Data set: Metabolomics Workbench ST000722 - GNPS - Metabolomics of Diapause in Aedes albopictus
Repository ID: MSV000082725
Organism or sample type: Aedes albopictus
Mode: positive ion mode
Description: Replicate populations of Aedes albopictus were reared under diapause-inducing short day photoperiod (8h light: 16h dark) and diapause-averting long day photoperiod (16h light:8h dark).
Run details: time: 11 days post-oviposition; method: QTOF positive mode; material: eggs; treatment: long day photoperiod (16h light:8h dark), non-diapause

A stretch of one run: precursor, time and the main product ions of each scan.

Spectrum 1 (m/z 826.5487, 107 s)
masses = { 826.551,480.309,462.296,347.248,339.289,174.127 };
heights = { 100,86,2,7,48,47 };

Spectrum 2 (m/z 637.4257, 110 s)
masses = { 637.427,544.368,371.249,331.217,307.216 };
heights = { 100,28,2,1,30 };

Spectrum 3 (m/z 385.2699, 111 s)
masses = { 385.266,370.241,369.232,368.381,355.215,354.213,353.197,344.200,325.210 };
heights = { 100,11,14,1,4,1,1,1,9 };

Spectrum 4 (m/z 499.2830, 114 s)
masses = { 499.281,481.337,475.224,475.209,457.202,439.303,373.974,372.971,364.262,339.290,321.207,319.200,174.126,136.933 };
heights = { 100,2,2,5,42,2,6,2,3,5,3,2,2,2 };

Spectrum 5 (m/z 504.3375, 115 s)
masses = { 504.337,461.257,331.218,174.127,132.080 };
heights = { 88,2,12,100,4 };

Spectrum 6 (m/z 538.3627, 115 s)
masses = { 538.361,480.309,478.188,462.301,445.336,445.316,403.268,387.275,339.290,307.216,307.180,272.198,174.127,59.062 };
heights = { 100,31,4,4,3,4,3,5,8,3,2,7,2,6 };

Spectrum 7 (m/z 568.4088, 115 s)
masses = { 568.408,510.354,492.346,480.303,184.072 };
heights = { 25,100,3,2,30 };

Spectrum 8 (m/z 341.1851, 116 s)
masses = { 341.186,324.216,323.288,305.213,282.249,281.248,247.058,229.044,174.993,149.124,136.047,123.126,84.088,59.062 };
heights = { 100,2,4,2,15,4,2,3,2,3,1,2,1,2 };

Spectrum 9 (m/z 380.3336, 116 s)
masses = { 380.339,363.310,338.212,321.199,320.199,319.193,251.047,195.122,149.025,133.085,102.129,89.062 };
heights = { 23,56,3,3,100,12,20,8,4,4,13,4 };

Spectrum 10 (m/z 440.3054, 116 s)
masses = { 440.305,380.219,347.249,320.198,319.195,174.128,132.080 };
heights = { 72,4,41,22,6,100,3 };

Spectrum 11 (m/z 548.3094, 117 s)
masses = { 548.313,546.560,489.238,375.242,241.192,184.072,174.129,162.956,104.108 };
heights = { 100,1,19,1,1,1,1,2,1 };

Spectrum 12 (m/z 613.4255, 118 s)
masses = { 613.428,520.367,347.249,307.216,174.127 };
heights = { 55,3,100,11,33 };

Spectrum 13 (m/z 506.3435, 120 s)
masses = { 506.344,365.308,333.224,332.222,331.215,309.327,176.133,175.130,174.127,133.083,132.080 };
heights = { 100,1,3,3,1,1,9,35,34,1,1 };

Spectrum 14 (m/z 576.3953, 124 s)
masses = { 576.395,561.368,558.387,403.274,389.281,387.282,385.269,372.268,281.163,214.159,174.127 };
heights = { 100,2,10,19,1,14,2,1,1,2,1 };

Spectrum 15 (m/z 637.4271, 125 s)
masses = { 637.425,579.426,544.371,511.359,371.247,347.247,307.218 };
heights = { 100,1,35,2,14,1,4 };

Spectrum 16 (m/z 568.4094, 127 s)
masses = { 568.408,510.356,492.342,184.073,104.107 };
heights = { 16,100,7,12,2 };

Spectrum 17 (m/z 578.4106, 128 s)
masses = { 578.410,405.286,347.247,174.127 };
heights = { 100,2,82,44 };

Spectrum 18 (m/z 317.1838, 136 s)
masses = { 317.183,300.258,299.189,282.269,282.254,274.245,257.242,253.183,245.138,59.061 };
heights = { 100,2,8,2,1,1,4,3,1,3 };

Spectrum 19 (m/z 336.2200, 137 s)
masses = { 313.207,295.194 };
heights = { 4,100 };

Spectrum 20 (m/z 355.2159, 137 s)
masses = { 355.216,337.273,313.206,295.195,263.236,245.228 };
heights = { 11,3,4,100,4,2 };

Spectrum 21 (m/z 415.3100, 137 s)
masses = { 355.215,313.206,295.195 };
heights = { 32,4,100 };

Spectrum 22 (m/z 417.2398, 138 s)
masses = { 417.246,399.321,381.315,372.249,361.231,357.217,347.213,345.201,331.176,323.212,297.196,296.199,279.212,244.167 };
heights = { 100,9,4,10,67,7,48,14,10,7,18,9,6,5 };

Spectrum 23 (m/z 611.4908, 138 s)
masses = { 569.459,569.441,551.436,355.229,355.213,295.195 };
heights = { 2,3,100,4,3,93 };

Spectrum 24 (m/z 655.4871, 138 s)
masses = { 638.308,595.512,595.453,595.103,553.473,535.463,399.251,387.274,377.268,377.188,301.209,301.140,279.216,174.124 };
heights = { 12,54,17,8,26,85,15,17,70,9,100,34,29,15 };

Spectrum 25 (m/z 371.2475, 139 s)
masses = { 371.247,356.222,355.215,353.303,341.209,340.199,339.188,315.188,313.168,238.157,198.129,184.109,129.054,59.063 };
heights = { 100,13,13,1,2,2,2,1,3,1,1,1,1,3 };

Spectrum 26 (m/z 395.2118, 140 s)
masses = { 378.330,377.369,377.319,377.251,377.201,363.288,354.231,354.210,354.190,335.175,313.165,295.196,294.179,195.122 };
heights = { 99,18,26,15,14,13,31,36,22,27,77,100,12,15 };

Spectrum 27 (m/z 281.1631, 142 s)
masses = { 281.166,263.240,245.233,207.093,206.087,205.088,151.028,150.027,149.023,123.033,121.030 };
heights = { 36,4,2,21,8,7,100,87,59,4,4 };

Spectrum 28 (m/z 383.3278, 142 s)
masses = { 383.329,367.229,365.302,365.238,333.279,323.213,322.225,321.216,305.235,301.215,301.143,279.076,201.021,81.069 };
heights = { 100,2,2,1,1,13,2,3,4,3,20,3,1,2 };

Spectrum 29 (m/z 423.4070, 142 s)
masses = { 423.406,408.214,382.268,382.236,363.281,363.247,363.230,336.326,322.213,321.211 };
heights = { 90,13,3,18,3,4,3,12,100,29 };

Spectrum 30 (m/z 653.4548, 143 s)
masses = { 653.457,593.519,593.488,593.288,580.345,480.341,407.233,387.292,387.274,347.246,307.218,267.190,214.158,174.128 };
heights = { 100,1,1,2,1,20,3,4,6,15,36,5,8,6 };
